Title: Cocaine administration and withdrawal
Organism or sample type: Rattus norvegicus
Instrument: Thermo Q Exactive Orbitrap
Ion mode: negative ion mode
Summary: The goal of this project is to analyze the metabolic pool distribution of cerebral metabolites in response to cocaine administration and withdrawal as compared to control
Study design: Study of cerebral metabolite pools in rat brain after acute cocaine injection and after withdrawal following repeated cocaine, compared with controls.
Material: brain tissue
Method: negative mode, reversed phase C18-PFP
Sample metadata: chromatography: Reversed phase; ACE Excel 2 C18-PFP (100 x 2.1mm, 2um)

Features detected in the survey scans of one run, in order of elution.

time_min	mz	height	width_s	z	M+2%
0.55	233.0	9.8e4	2	1	5
0.58	259.1	2.2e5	3	-	-
0.58	454.7	1.2e5	2	-	-
0.58	133.0	7.2e4	2	1	-
0.59	97.0	7.6e5	2	1	4
0.59	145.0	6.5e5	2	-	-
0.59	292.9	3.9e5	2	-	-
0.59	101.0	2.6e5	2	-	-
0.59	269.0	2.2e5	2	1	-
0.59	117.0	2.1e5	2	1	2
0.59	356.9	2.0e5	2	-	-
0.59	399.0	1.9e5	2	-	-
0.59	390.8	1.8e5	2	-	-
0.59	147.0	1.5e5	3	1	-
0.59	366.8	1.3e5	2	-	-
0.59	495.8	1.1e5	3	1	-
0.59	300.0	3.5e5	2	1	-
0.59	397.9	2.9e5	2	-	-
0.59	171.0	2.3e5	4	1	-
0.59	243.0	6.4e4	2	-	-
0.59	174.1	6.0e4	2	-	-
0.59	573.8	5.6e4	1	-	-
0.60	238.0	2.1e5	2	1	5
0.60	430.8	9.7e4	2	-	-
0.60	518.9	9.3e4	3	1	-
0.60	475.9	7.3e4	2	-	-
0.60	672.7	6.0e4	2	-	-
0.60	175.0	5.3e4	2	-	-
0.61	140.0	4.5e5	2	1	-
0.61	258.0	3.9e5	2	-	-
0.61	157.0	1.0e5	2	1	-
0.61	280.1	9.6e4	2	-	-
0.61	421.0	8.5e4	2	1	-
0.61	102.1	7.4e4	2	-	-
0.61	565.1	6.8e4	2	1	18
0.61	440.9	6.5e4	2	-	-
0.61	333.1	2.3e6	2	1	3
0.61	146.0	9.0e5	2	-	-
0.61	244.0	6.0e5	2	-	-
0.61	323.0	1.3e5	2	-	-
0.61	469.9	1.1e5	2	-	-
0.61	464.0	9.2e4	2	-	-
0.61	329.0	8.6e4	2	-	-
0.61	281.1	7.5e4	2	-	-
0.61	193.0	7.3e4	2	-	-
0.61	426.9	6.3e4	2	1	-
0.61	656.8	6.2e4	2	-	-
0.61	980.8	5.6e4	2	-	-
0.61	286.9	5.5e4	2	-	-
0.61	128.1	5.4e4	2	-	-
0.62	195.0	2.3e6	2	1	2
0.62	218.0	2.7e5	2	1	-
0.62	390.9	1.5e5	2	-	-
0.62	220.0	9.2e4	2	-	-
0.62	378.0	5.8e4	3	-	-
0.62	547.9	5.6e4	2	-	-
0.63	165.1	1.8e5	2	-	-
0.63	135.0	1.3e5	2	-	-
0.63	606.1	1.5e5	2	1	11
0.63	302.4	5.7e4	3	-	-
0.64	245.1	1.7e5	2	-	-
0.64	236.1	9.7e4	2	-	-
0.64	302.9	7.3e4	2	-	-
0.64	361.1	6.4e4	4	1	-
0.65	335.8	8.7e4	2	-	-
0.65	266.8	8.2e4	2	-	-
0.65	131.0	7.3e4	3	-	-
0.65	313.9	5.5e4	2	-	-
0.65	214.1	1.1e6	2	1	2
0.65	124.0	6.3e5	3	1	6
0.65	145.0	5.7e5	2	-	-
0.65	318.0	1.6e5	2	1	26
0.65	400.9	1.2e5	2	1	-
0.65	104.0	9.8e4	3	-	-
0.65	88.1	9.0e4	3	-	-
0.65	382.3	5.7e4	2	-	-
0.65	252.0	5.7e4	3	-	-
0.65	313.2	5.4e4	2	-	-
0.65	304.1	5.3e4	3	-	-
0.65	311.1	5.3e4	2	-	-
0.66	118.0	2.1e5	2	-	-
0.66	325.0	1.9e5	2	1	-
0.66	332.1	1.6e5	2	-	-
0.66	365.4	1.6e5	2	-	-
0.66	393.9	1.5e5	2	-	-
0.66	298.0	1.0e5	2	1	-
0.66	305.1	8.9e4	2	-	-
0.66	286.0	6.2e4	3	-	-
0.66	268.0	5.5e4	3	-	-
0.67	179.0	2.1e6	2	1	2
0.67	186.1	6.7e5	2	1	5
0.67	366.1	4.8e5	2	1	9
0.67	359.0	3.5e5	2	1	-
0.67	185.1	2.3e5	3	-	-
0.67	101.0	1.5e5	3	-	-
0.67	117.0	7.9e4	3	-	-
0.67	143.0	7.4e4	2	-	-
0.67	93.0	6.4e4	3	-	-
0.67	388.0	5.7e4	6	-	-
0.67	89.0	3.5e5	2	1	-
0.67	119.0	2.2e5	2	-	-
0.67	161.0	1.7e5	3	-	-
0.67	113.0	1.3e5	2	-	-
0.67	184.2	9.1e4	2	-	-
0.67	372.2	8.2e4	2	-	-
0.67	350.3	7.6e4	3	-	-
0.67	404.0	7.5e4	2	-	-
0.67	435.8	7.4e4	3	1	-
0.67	396.9	7.2e4	2	-	-
0.67	261.0	7.0e4	3	-	-
0.67	278.9	6.5e4	3	-	-
0.67	263.0	5.9e4	2	-	-
0.68	164.0	4.6e5	2	-	-
0.68	344.0	3.4e5	2	1	16
0.68	351.1	2.3e5	2	1	29
0.68	87.0	1.6e5	2	-	-
0.68	376.1	8.3e4	2	-	-
0.69	128.0	4.6e5	2	1	-
0.69	308.1	1.8e5	2	1	-
0.69	385.1	1.3e5	2	1	26
0.69	315.2	1.3e5	2	1	-
0.69	347.0	7.3e4	2	1	-
0.69	354.0	5.6e4	2	-	-
0.69	373.0	2.2e5	4	1	-
0.69	349.1	7.4e4	2	-	-
0.69	189.0	5.4e4	2	-	-
0.70	167.0	5.3e6	3	1	1
0.70	335.0	1.4e6	2	1	3
0.70	357.0	2.7e5	2	1	-
0.70	173.1	2.1e5	5	1	-
0.70	524.7	7.6e4	2	-	-
0.70	692.3	7.0e4	2	-	-
0.70	714.8	5.9e4	2	-	-
0.70	882.5	5.6e4	1	-	-
0.71	670.7	7.6e4	3	-	-
0.71	692.7	5.5e4	2	-	-
0.71	91.0	2.3e6	3	1	-
0.71	154.0	2.5e5	4	-	-
0.71	135.0	2.3e5	3	1	8
0.71	509.0	1.8e5	2	1	6
0.73	341.0	2.6e5	3	-	-
0.73	515.1	6.7e4	3	1	-
0.73	496.0	6.1e4	3	1	7
0.73	114.0	2.9e5	3	1	-
0.73	386.9	7.1e4	2	-	-
0.74	166.0	2.1e5	2	-	-
0.74	375.0	5.9e4	3	-	-
0.75	158.0	1.5e5	3	1	-
0.75	378.9	5.4e4	2	1	-
0.79	253.1	7.4e5	3	1	6
0.79	507.0	6.5e4	2	1	-
0.79	427.0	6.8e4	2	1	4
0.80	677.1	1.4e5	2	1	12
0.81	503.0	1.4e6	2	1	6
0.81	341.0	6.2e4	2	1	6
0.82	389.2	1.7e5	2	1	3
0.83	266.1	9.1e4	2	1	3
0.85	116.0	2.1e5	2	1	1
0.85	179.0	1.5e5	2	1	-
0.86	665.0	8.7e5	2	1	8
0.86	304.1	1.9e5	3	1	6
0.88	382.1	6.3e4	2	1	-
0.88	235.1	5.3e4	2	-	-
0.88	151.0	2.2e5	2	1	-
0.91	415.2	9.3e4	3	1	4
0.93	196.0	4.9e5	2	1	2
0.93	862.0	1.5e5	2	1	11
0.93	393.0	8.1e4	2	1	4
0.95	201.1	5.3e4	4	1	-
0.95	283.1	8.5e4	2	1	4
0.96	305.0	1.4e5	2	1	2
0.99	181.0	1.9e5	2	1	-
1.00	192.0	2.2e5	2	1	2
1.00	148.0	8.6e4	5	1	-
1.03	827.1	1.0e6	5	1	11
1.03	151.0	5.5e5	2	1	5
1.03	979.0	1.4e5	2	1	19
1.06	357.1	6.1e4	4	1	13
1.08	122.0	6.8e4	2	1	-
1.09	183.0	5.8e4	4	-	-
1.12	299.1	5.7e4	3	1	7
1.13	346.1	1.7e5	2	1	3
1.18	989.1	8.7e5	3	1	14
1.19	135.0	9.0e4	3	1	-
1.19	168.0	5.5e4	2	1	-
1.20	180.0	1.5e5	3	1	-
1.24	446.9	6.1e4	3	1	4
1.25	223.0	3.9e5	3	1	2
1.25	206.0	6.9e4	3	1	3
1.26	242.1	7.6e4	3	-	-
1.33	236.1	1.2e5	2	1	-
1.34	130.0	2.7e5	2	1	1
1.34	385.2	6.0e4	2	1	-
1.34	737.3	6.1e4	2	-	-
1.35	818.4	3.1e5	2	1	4
1.35	278.1	1.4e5	2	1	5
1.35	557.0	7.6e4	2	1	6
1.36	899.5	3.3e5	2	1	5
1.37	318.1	1.9e5	2	1	7
1.37	980.3	1.6e5	3	1	-
